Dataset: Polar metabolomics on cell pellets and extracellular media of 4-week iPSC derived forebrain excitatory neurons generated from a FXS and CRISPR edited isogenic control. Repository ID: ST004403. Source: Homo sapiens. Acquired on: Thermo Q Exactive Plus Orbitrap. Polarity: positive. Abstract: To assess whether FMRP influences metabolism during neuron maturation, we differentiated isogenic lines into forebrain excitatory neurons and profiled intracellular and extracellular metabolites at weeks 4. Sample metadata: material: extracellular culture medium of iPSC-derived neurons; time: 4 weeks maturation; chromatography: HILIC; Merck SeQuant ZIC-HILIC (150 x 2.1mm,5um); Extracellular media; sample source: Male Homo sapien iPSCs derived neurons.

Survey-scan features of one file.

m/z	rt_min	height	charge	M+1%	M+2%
253.122	5.04	9.0e5	-	-	-
137.046	5.07	3.5e7	1	6	-
200.054	5.07	9.1e5	-	-	-
276.196	5.07	8.8e5	-	-	-
112.051	5.09	2.7e6	1	5	28
182.104	5.09	1.1e6	1	8	-
97.077	5.14	9.7e5	-	-	-
172.097	5.16	1.0e6	-	-	-
100.113	5.16	9.7e5	1	8	-
86.097	5.19	1.1e7	-	-	-
113.108	5.19	3.3e6	-	-	-
116.071	5.21	2.3e6	-	-	-
123.056	5.21	1.5e6	-	-	-
104.071	5.21	1.3e6	-	-	-
90.092	5.21	9.5e5	-	-	-
139.119	5.23	1.3e6	-	-	-
124.087	5.26	1.8e6	-	-	-
72.081	5.28	2.4e6	-	-	-
132.098	5.28	9.0e5	-	-	-
176.066	5.28	8.3e5	-	-	-
209.092	5.28	8.2e5	1	12	-
222.116	5.31	7.4e6	1	10	-
139.119	5.31	1.8e6	-	-	-
156.077	5.31	8.7e5	1	8	-
132.097	5.31	8.6e5	-	-	-
221.092	5.31	7.7e5	1	11	-
353.210	5.31	7.5e5	-	-	-
92.111	5.31	7.5e5	-	-	-
88.076	5.33	4.5e6	-	-	-
116.071	5.33	2.4e6	-	-	-
283.070	5.33	7.5e5	-	-	-
277.062	5.35	4.1e6	1	8	7
124.087	5.35	3.0e6	-	-	-
262.091	5.35	9.8e5	-	-	-
74.097	5.38	6.6e6	-	-	-
168.077	5.38	2.0e6	1	8	-
737.286	5.40	4.3e6	1	32	19
111.092	5.40	1.7e6	-	-	-
83.061	5.40	1.1e6	-	-	-
515.161	5.40	9.2e5	-	-	-
95.061	5.40	8.3e5	-	-	-
198.087	5.42	3.3e7	1	9	-
110.072	5.42	2.2e6	-	-	-
975.384	5.42	1.3e6	1	28	-
450.194	5.42	1.1e6	-	-	-
284.164	5.45	1.1e7	1	9	6
74.097	5.45	5.8e6	-	-	-
436.186	5.45	1.2e6	-	-	-
460.215	5.45	1.2e6	-	-	-
204.123	5.47	1.4e7	1	9	-
88.076	5.47	4.3e6	-	-	-
97.076	5.47	7.8e5	-	-	-
239.082	5.52	3.5e6	-	-	-
239.133	5.52	2.5e6	-	-	-
132.096	5.52	1.7e6	-	-	-
954.402	5.52	7.6e5	1	61	-
86.097	5.54	2.4e8	1	7	-
477.205	5.54	2.2e8	1	20	9
240.104	5.54	9.5e6	-	-	-
118.087	5.54	6.3e6	-	-	-
99.091	5.54	1.6e6	-	-	-
241.097	5.54	1.4e6	-	-	-
239.106	5.57	1.8e9	1	8	4
715.304	5.57	1.1e7	1	35	20
221.095	5.57	1.1e6	-	-	-
152.037	5.57	1.1e6	-	-	-
132.102	5.59	5.3e8	1	6	-
370.201	5.59	5.3e7	1	16	4
131.118	5.59	2.7e6	-	-	-
953.401	5.59	1.7e6	-	-	-
477.233	5.59	1.1e6	-	-	-
87.094	5.59	9.1e5	-	-	-
86.101	5.59	9.0e5	-	-	-
173.129	5.61	5.9e6	1	11	-
239.079	5.61	2.8e6	-	-	-
239.130	5.61	2.8e6	-	-	-
239.126	5.61	2.7e6	-	-	-
86.099	5.61	2.5e6	-	-	-
239.158	5.61	7.5e5	-	-	-
132.098	5.64	2.5e6	-	-	-
239.144	5.64	1.6e6	-	-	-
80.050	5.64	1.5e6	-	-	-
86.097	5.66	2.8e8	-	-	-
133.105	5.66	3.8e7	1	3	-
132.107	5.66	4.4e6	-	-	-
132.106	5.66	2.4e6	-	-	-
239.068	5.66	1.9e6	-	-	-
132.087	5.66	1.2e6	-	-	-
132.113	5.66	1.1e6	-	-	-
239.154	5.66	1.0e6	-	-	-
132.117	5.66	9.1e5	-	-	-
118.087	5.68	1.4e7	1	6	-
104.053	5.71	6.6e6	1	4	5
146.060	5.71	3.1e6	-	-	-
388.157	5.73	3.4e6	1	16	12
297.159	5.73	9.6e5	-	-	-
150.058	5.75	6.4e7	1	5	5
156.072	5.75	1.8e6	-	-	-
147.113	5.75	1.4e6	-	-	-
133.032	5.78	2.0e7	1	6	5
443.196	5.78	1.7e7	1	21	4
515.161	5.78	1.1e6	-	-	-
188.071	5.80	1.1e8	1	12	-
205.097	5.80	9.1e7	1	12	-
499.187	5.80	6.7e6	1	19	9
87.100	5.80	4.2e6	-	-	-
118.065	5.80	2.3e6	1	8	-
144.081	5.80	2.2e6	1	16	-
132.081	5.80	1.9e6	-	-	-
102.055	5.80	1.1e6	-	-	-
170.060	5.80	1.0e6	-	-	-
146.060	5.82	4.6e6	1	11	-
159.092	5.82	3.2e6	1	11	-
166.108	5.82	3.2e6	1	6	-
130.159	5.82	2.8e6	1	10	-
139.050	5.82	1.5e6	-	-	-
261.088	5.85	1.4e7	1	8	4
277.062	5.85	5.5e6	1	7	9
171.113	5.87	3.2e6	-	-	-
138.055	5.87	2.9e6	1	10	16
115.123	5.87	1.5e6	1	9	-
302.115	5.87	1.1e6	-	-	-
74.097	5.90	6.9e6	-	-	-
88.076	5.90	4.4e6	-	-	-
116.071	5.90	2.4e6	-	-	-
139.050	5.92	5.7e6	1	8	-
283.070	5.92	1.1e6	1	13	-
249.061	5.94	8.2e5	-	-	-
147.113	5.97	1.9e6	1	7	-
131.118	5.99	2.4e6	-	-	-
112.051	5.99	1.7e6	1	5	-
127.087	5.99	1.3e6	-	-	-
124.087	5.99	7.4e5	-	-	-
100.113	6.02	1.1e6	-	-	-
266.075	6.02	1.0e6	1	9	-
186.113	6.06	8.2e5	-	-	-
90.092	6.11	8.6e5	-	-	-
152.057	6.14	1.1e6	-	-	-
128.954	6.16	7.6e5	-	-	-
72.081	6.18	4.3e6	-	-	-
152.057	6.18	1.8e6	1	6	-
100.113	6.18	1.2e6	-	-	-
111.092	6.21	1.6e6	1	7	-
72.081	6.26	2.0e7	1	5	-
74.097	6.26	6.5e6	-	-	-
174.039	6.26	1.2e6	1	5	-
104.071	6.28	1.3e6	-	-	-
100.113	6.28	1.2e6	-	-	-
222.116	6.30	6.2e6	1	11	4
232.118	6.30	1.9e6	1	12	-
127.050	6.30	1.1e6	-	-	-
72.081	6.33	1.5e8	1	0	-
118.082	6.35	2.7e6	-	-	-
72.083	6.38	1.6e6	-	-	-
162.050	6.38	1.6e6	-	-	-
96.081	6.38	1.5e6	1	10	-
129.102	6.38	1.4e6	-	-	-
156.077	6.38	1.1e6	-	-	-
339.195	6.38	7.8e5	-	-	-
118.087	6.40	4.6e8	1	0	-
119.090	6.40	2.6e7	1	2	1
159.113	6.40	6.1e6	1	8	-
80.050	6.40	1.4e6	-	-	-
123.103	6.40	8.2e5	-	-	-
72.081	6.42	2.0e8	1	0	-
73.085	6.42	9.5e6	1	2	-
117.074	6.45	4.8e6	1	16	-
70.066	6.45	3.6e6	-	-	-
308.134	6.45	2.4e6	-	-	-
74.097	6.52	5.4e6	-	-	-
337.179	6.54	2.1e6	-	-	-
342.118	6.54	8.3e5	-	-	-
116.071	6.56	1.6e9	-	-	-
70.066	6.59	8.1e7	1	9	-
138.053	6.59	3.3e6	-	-	-
160.035	6.59	3.0e6	-	-	-
384.144	6.59	1.2e6	-	-	-
116.067	6.61	1.6e7	-	-	-
116.067	6.61	1.2e7	-	-	-
368.167	6.61	5.4e6	1	25	15
116.061	6.61	3.8e6	-	-	-
116.059	6.61	3.2e6	-	-	-
116.084	6.61	2.4e6	-	-	-
310.107	6.61	1.4e6	-	-	-
192.576	6.61	1.3e6	-	-	-
70.066	6.64	1.0e8	1	7	-
244.098	6.64	1.7e6	-	-	-
98.060	6.64	1.2e6	-	-	-
116.071	6.66	1.9e9	1	0	-
117.074	6.66	1.1e8	1	2	1
157.097	6.66	1.0e7	1	8	-
121.088	6.66	2.8e6	-	-	-
182.092	6.66	1.1e6	-	-	-
231.134	6.68	8.8e5	-	-	-
116.083	6.71	3.5e6	-	-	-
250.051	6.71	2.6e6	1	12	9
116.078	6.71	2.5e6	-	-	-
116.081	6.71	2.3e6	-	-	-
116.057	6.71	1.6e6	-	-	-
116.067	6.73	9.0e6	-	-	-
117.068	6.73	5.7e6	1	5	-
234.077	6.73	5.3e6	-	-	-
116.112	6.73	2.3e6	-	-	-
116.055	6.73	1.2e6	-	-	-
182.081	6.75	2.2e7	1	10	-
136.076	6.75	6.1e6	1	10	-
147.044	6.75	1.4e6	-	-	-
119.049	6.75	1.1e6	-	-	-
327.158	6.75	7.5e5	-	-	-
165.055	6.78	5.5e6	1	8	-
123.044	6.78	2.4e6	-	-	-
91.055	6.80	8.7e5	-	-	-
118.087	6.82	8.1e6	-	-	-
90.092	6.82	1.1e6	-	-	-
70.066	6.85	2.0e7	-	-	-
111.092	6.85	1.8e6	-	-	-
226.045	6.85	1.7e6	1	14	-
115.123	6.85	1.2e6	-	-	-
171.149	6.90	3.2e6	-	-	-
88.076	6.92	4.4e6	-	-	-
90.092	6.94	9.6e5	-	-	-
96.081	6.94	8.0e5	1	8	-
122.081	6.97	1.1e7	1	6	6
74.097	6.97	8.2e6	1	5	-
104.071	6.97	1.6e6	-	-	-
97.077	6.97	8.1e5	-	-	-
218.102	6.99	1.1e6	1	11	-
162.106	7.02	1.0e6	-	-	-
100.113	7.02	1.0e6	1	9	-
162.107	7.02	9.1e5	-	-	-
115.123	7.04	1.6e6	-	-	-
96.081	7.04	7.5e5	-	-	-
162.113	7.06	1.5e8	1	8	1
128.954	7.06	1.2e6	-	-	-
123.041	7.11	8.1e5	1	12	-
131.118	7.14	1.9e6	-	-	-
100.113	7.14	9.7e5	-	-	-
74.097	7.16	8.0e6	-	-	-
74.097	7.21	7.9e6	-	-	-
88.076	7.21	4.5e6	-	-	-
166.053	7.21	1.7e6	1	6	5
90.092	7.21	9.4e5	-	-	-
111.092	7.23	2.0e6	-	-	-
97.077	7.23	8.2e5	-	-	-
255.101	7.30	2.4e6	1	8	5
168.077	7.35	1.7e6	1	8	4
294.118	7.37	1.5e7	1	11	2
72.081	7.37	3.5e6	-	-	-
276.108	7.37	8.3e5	1	15	-
158.154	7.40	7.7e5	1	13	-
239.106	7.47	1.3e6	1	9	5
139.123	7.49	1.0e6	-	-	-
205.068	7.54	4.5e6	1	6	1
130.159	7.57	1.6e6	-	-	-
120.066	7.57	9.2e5	-	-	-
124.087	7.57	8.2e5	-	-	-
111.092	7.61	2.2e6	-	-	-
97.077	7.61	8.8e5	-	-	-
74.097	7.64	8.2e6	-	-	-
102.055	7.66	7.7e6	-	-	-
132.102	7.69	6.0e6	-	-	-
164.029	7.69	2.9e6	1	5	-
110.072	7.69	1.9e6	-	-	-
100.113	7.69	9.1e5	-	-	-
116.071	7.71	1.0e7	-	-	-
234.077	7.71	5.4e6	1	7	5
84.045	7.73	1.3e6	-	-	-
125.071	7.73	1.1e6	-	-	-
142.048	7.73	7.9e5	-	-	-
120.066	7.76	1.9e8	1	0	1
102.055	7.76	3.8e7	1	5	-
212.095	7.76	3.0e7	1	7	4
121.069	7.76	8.7e6	1	15	2
222.116	7.76	6.7e6	1	11	5
72.081	7.76	4.0e6	-	-	-
195.080	7.76	1.6e6	-	-	-
161.092	7.76	1.4e6	-	-	-
97.077	7.76	1.4e6	1	6	-
217.062	7.76	1.1e6	-	-	-
365.105	7.76	1.1e6	1	15	-
244.098	7.76	9.5e5	1	11	-
143.082	7.76	8.0e5	-	-	-
74.061	7.78	3.5e7	1	4	-
132.102	7.78	6.6e6	-	-	-
118.087	7.78	5.0e6	-	-	-
86.097	7.78	3.5e6	-	-	-
146.081	7.78	1.1e6	-	-	-
157.080	7.80	6.7e6	-	-	-
86.061	7.80	5.0e6	1	4	-
157.074	7.80	1.0e6	-	-	-
132.066	7.83	5.4e7	1	5	1
95.061	7.83	1.8e6	-	-	-
133.069	7.85	2.9e6	1	10	-
114.055	7.85	1.0e6	-	-	-
106.087	7.88	3.1e6	1	6	-
162.097	7.88	1.5e6	-	-	-
156.070	7.88	1.4e6	-	-	-
132.077	7.90	6.2e7	1	0	1
258.110	7.90	2.3e7	1	10	1
90.055	7.90	1.0e7	1	3	-
118.087	7.90	4.5e6	-	-	-
280.092	7.90	3.3e6	1	11	-
133.080	7.90	2.8e6	1	13	-
93.045	7.90	1.5e6	1	8	-
156.077	7.92	2.0e8	1	7	-
110.072	7.92	4.9e7	1	5	-
88.076	7.92	5.1e6	-	-	-
296.066	7.92	9.3e5	1	12	-
112.087	7.92	9.3e5	-	-	-
178.059	7.95	1.2e7	1	6	-
90.055	7.95	1.1e7	1	3	-
74.097	7.95	9.1e6	-	-	-
83.061	7.95	2.9e6	1	5	-
95.061	7.95	2.2e6	1	7	-
111.092	7.95	2.1e6	-	-	-
129.066	7.95	1.6e6	-	-	-
111.056	7.95	1.6e6	1	11	-
138.103	7.95	1.3e6	1	12	-
104.107	7.95	1.3e6	1	5	-
114.067	7.95	1.0e6	-	-	-
182.093	7.95	7.6e5	-	-	-
200.041	7.97	1.6e6	-	-	-
130.050	7.97	8.8e5	-	-	-
367.066	7.99	1.7e6	-	-	-
156.071	8.02	1.1e6	-	-	-
111.056	8.04	2.1e6	-	-	-
132.102	8.07	4.7e6	-	-	-
169.058	8.09	5.3e6	1	13	-
84.045	8.11	2.4e7	1	6	-
101.071	8.11	2.3e6	-	-	-
159.149	8.11	2.1e6	1	10	-
191.040	8.11	2.1e6	1	6	-
72.081	8.14	3.2e6	-	-	-
152.032	8.14	9.6e5	-	-	-
147.113	8.14	9.5e5	1	9	-
84.045	8.16	3.7e7	1	4	-
169.058	8.16	1.0e7	1	7	-
151.048	8.16	1.3e6	-	-	-
185.032	8.16	8.4e5	-	-	-
147.076	8.18	1.9e8	1	6	1
130.050	8.18	1.7e8	1	5	1
171.076	8.18	1.3e7	1	8	-
101.071	8.18	3.8e6	1	5	-
84.045	8.21	3.4e7	-	-	-
86.097	8.21	3.2e6	-	-	-
95.061	8.21	1.4e6	-	-	-
148.073	8.21	1.4e6	1	9	-
116.071	8.23	5.3e6	-	-	-
131.118	8.23	5.3e6	1	7	-
365.105	8.26	3.0e7	1	14	3
381.079	8.26	3.2e6	1	14	9
111.092	8.26	2.2e6	-	-	-
111.056	8.26	1.7e6	-	-	-
533.157	8.26	8.9e5	-	-	-
87.092	8.26	8.7e5	-	-	-
74.097	8.30	8.9e6	-	-	-
88.076	8.30	4.8e6	-	-	-
133.061	8.30	2.4e6	1	5	-
360.150	8.30	8.5e5	1	16	-
111.056	8.33	1.5e6	-	-	-
576.193	8.33	1.3e6	1	27	7
111.092	8.40	2.1e6	-	-	-
74.097	8.42	9.1e6	-	-	-
118.061	8.45	1.1e6	-	-	-
157.080	8.50	6.2e6	-	-	-
150.014	8.52	1.8e6	1	5	-
74.097	8.54	8.3e6	-	-	-
88.040	8.54	1.0e6	-	-	-
156.077	8.57	1.1e8	1	7	-
132.102	8.57	5.2e6	-	-	-
88.076	8.57	4.7e6	-	-	-
86.097	8.57	2.8e6	-	-	-
130.159	8.57	1.8e6	-	-	-
95.061	8.57	1.3e6	-	-	-
148.061	8.57	1.2e6	-	-	-
118.061	8.59	3.1e7	1	3	-
106.050	8.59	1.1e7	1	3	1
74.097	8.59	9.1e6	-	-	-
113.108	8.59	4.0e6	-	-	-
83.061	8.59	2.9e6	-	-	-
250.051	8.59	1.4e6	1	11	11
146.165	8.59	1.1e6	-	-	-
329.149	8.59	8.2e5	1	15	-
184.073	8.69	1.6e7	1	6	1
206.055	8.69	1.3e6	1	7	-
74.097	8.76	8.3e6	-	-	-
90.092	8.78	8.9e5	-	-	-
146.165	8.81	8.6e5	-	-	-
100.113	8.85	8.9e5	-	-	-
146.165	8.88	9.4e5	-	-	-
111.056	8.88	9.3e5	-	-	-
86.097	8.95	2.6e6	-	-	-
111.056	8.95	9.9e5	-	-	-
128.954	8.98	1.1e6	-	-	-
276.119	9.00	1.1e6	1	11	-
88.076	9.05	4.8e6	-	-	-
123.041	9.05	1.3e6	-	-	-
111.056	9.05	1.0e6	-	-	-
111.056	9.07	8.3e5	-	-	-
100.113	9.14	9.7e5	-	-	-
